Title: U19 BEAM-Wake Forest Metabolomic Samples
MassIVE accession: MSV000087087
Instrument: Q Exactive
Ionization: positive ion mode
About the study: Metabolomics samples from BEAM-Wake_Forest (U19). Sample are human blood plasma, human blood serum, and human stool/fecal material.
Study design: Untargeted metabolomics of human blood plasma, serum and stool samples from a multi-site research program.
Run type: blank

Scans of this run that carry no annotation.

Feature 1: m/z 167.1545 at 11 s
[167.1545, 12]
[151.0965, 4]
[143.9971, 3]
[128.0195, 2]
[125.9866, 5]
[105.9631, 3]
[102.9704, 13]
[89.0597, 8]
[87.0442, 2]
[84.9598, 100]

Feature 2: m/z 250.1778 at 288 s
[250.1779, 100]
[127.1663, 6]
[98.9843, 10]
[95.0853, 7]
[91.8880, 7]
[90.9765, 6]
[80.9480, 7]
[79.0634, 5]
[64.9778, 6]
[59.0495, 5]

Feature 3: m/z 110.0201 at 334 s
[97.0096, 4]
[96.0093, 6]
[90.9478, 3]
[88.0043, 16]
[87.0472, 2]
[87.0041, 100]
[86.0065, 2]
[77.9989, 25]
[74.9978, 5]
[72.9373, 4]

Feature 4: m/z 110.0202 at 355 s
[97.0096, 5]
[96.0094, 5]
[90.9477, 3]
[88.0043, 20]
[87.0473, 3]
[87.0041, 100]
[77.9990, 26]
[74.9979, 5]
[72.9374, 4]
[69.0450, 3]

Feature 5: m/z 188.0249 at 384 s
[167.0067, 27]
[165.0086, 89]
[164.9834, 31]
[148.9960, 27]
[147.9314, 22]
[146.9980, 100]
[123.9822, 23]
[123.9646, 73]
[121.9664, 42]
[106.9047, 27]

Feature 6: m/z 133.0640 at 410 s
[133.0638, 18]
[123.9647, 87]
[117.9597, 7]
[109.9488, 6]
[105.9539, 24]
[98.0073, 6]
[91.9382, 8]
[89.0020, 22]
[64.9276, 100]
[62.9295, 10]

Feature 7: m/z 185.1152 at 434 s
[185.1153, 28]
[162.9928, 61]
[144.9825, 32]
[121.9664, 100]
[117.9799, 39]
[116.9721, 22]
[115.9643, 21]
[114.9565, 34]
[103.9557, 23]
[62.9294, 13]

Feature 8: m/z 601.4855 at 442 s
[601.4864, 10]
[281.1057, 8]
[247.0125, 10]
[232.9967, 13]
[230.9812, 15]
[230.0020, 11]
[229.0017, 100]
[214.9861, 39]
[213.0067, 19]
[197.0124, 14]

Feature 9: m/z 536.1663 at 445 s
[301.0591, 11]
[300.0625, 30]
[299.0618, 100]
[282.2792, 47]
[281.2953, 21]
[281.0513, 31]
[167.0558, 44]
[149.0452, 37]
[91.0574, 22]
[73.0471, 16]

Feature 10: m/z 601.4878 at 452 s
[247.0122, 7]
[232.9967, 10]
[230.9809, 10]
[230.0012, 19]
[229.0016, 100]
[215.9857, 7]
[214.9862, 49]
[213.0070, 20]
[198.9915, 7]
[197.0122, 9]

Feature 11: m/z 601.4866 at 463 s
[601.4868, 6]
[247.0120, 10]
[232.9966, 11]
[230.9808, 18]
[230.0011, 16]
[229.0016, 100]
[214.9861, 48]
[213.0068, 22]
[198.9913, 8]
[197.0123, 12]

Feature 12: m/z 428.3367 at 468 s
[406.3238, 6]
[405.3216, 13]
[171.0317, 4]
[171.0141, 8]
[170.0336, 11]
[169.0348, 100]
[152.0238, 4]
[151.0243, 53]

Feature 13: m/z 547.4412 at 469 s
[478.7957, 6]
[384.7203, 6]
[336.9337, 6]
[293.1427, 12]
[268.3192, 6]
[210.0482, 19]
[209.0484, 100]
[91.8878, 10]
[89.0598, 7]
[75.9828, 6]

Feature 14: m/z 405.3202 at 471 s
[405.3213, 24]
[228.7941, 6]
[171.0318, 9]
[170.0347, 17]
[169.0349, 100]
[152.0239, 12]
[151.0244, 58]
[141.1443, 5]
[70.9805, 5]
[59.9441, 5]

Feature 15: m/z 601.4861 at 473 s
[601.4859, 9]
[247.0119, 10]
[230.9810, 15]
[230.0010, 15]
[229.0016, 100]
[215.9852, 7]
[214.9862, 46]
[213.0070, 23]
[198.9914, 8]
[197.0121, 13]

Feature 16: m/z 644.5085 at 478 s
[537.4020, 5]
[285.1176, 5]
[283.1018, 18]
[230.9977, 12]
[217.0181, 5]
[201.0229, 13]
[200.0070, 16]
[199.0078, 100]
[183.0131, 11]
[171.0143, 5]

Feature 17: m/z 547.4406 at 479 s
[377.9354, 6]
[341.8091, 6]
[300.2811, 5]
[293.1430, 17]
[210.0471, 24]
[209.0484, 100]
[196.1805, 6]
[187.2124, 5]
[110.0325, 5]
[110.0208, 5]

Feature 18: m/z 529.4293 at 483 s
[467.7223, 4]
[461.3290, 5]
[387.7867, 4]
[319.6737, 4]
[293.1425, 19]
[211.0454, 7]
[210.0487, 17]
[209.0484, 100]
[157.0149, 7]
[73.0471, 6]

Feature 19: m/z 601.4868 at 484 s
[281.1055, 6]
[247.0120, 10]
[232.9964, 7]
[230.9809, 12]
[230.0010, 14]
[229.0016, 100]
[214.9861, 41]
[213.0069, 18]
[198.9916, 9]
[197.0122, 11]

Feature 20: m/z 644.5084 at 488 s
[285.1175, 6]
[283.1014, 20]
[267.1071, 6]
[230.9973, 10]
[229.0014, 5]
[217.0172, 5]
[201.0232, 16]
[200.0076, 14]
[199.0078, 100]
[183.0128, 14]

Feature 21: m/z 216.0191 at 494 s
[216.0196, 8]
[195.0020, 31]
[194.0179, 11]
[193.0039, 100]
[192.0197, 6]
[164.9911, 6]
[150.9755, 6]
[148.9773, 6]
[90.9767, 6]
[80.9480, 24]

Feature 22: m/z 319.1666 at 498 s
[319.1668, 100]
[272.9122, 10]
[255.9567, 5]
[210.8986, 4]
[202.8942, 4]
[184.9798, 3]
[184.8893, 7]
[107.9670, 6]
[90.9766, 21]
[64.9778, 12]

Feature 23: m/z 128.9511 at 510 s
[113.9639, 68]
[111.9685, 5]
[96.0094, 5]
[87.0041, 100]
[86.0065, 6]
[77.9989, 31]

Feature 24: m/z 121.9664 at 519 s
[121.9664, 29]
[103.9557, 8]
[100.0245, 3]
[88.0233, 28]
[79.0181, 100]
[70.0129, 41]
[64.9276, 2]
[62.9295, 21]
[61.0077, 3]
[56.9653, 22]

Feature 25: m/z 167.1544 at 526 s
[167.1544, 19]
[151.0967, 2]
[146.0301, 2]
[143.9971, 3]
[126.9723, 3]
[125.9865, 4]
[120.9811, 2]
[102.9704, 12]
[89.0598, 5]
[84.9598, 100]
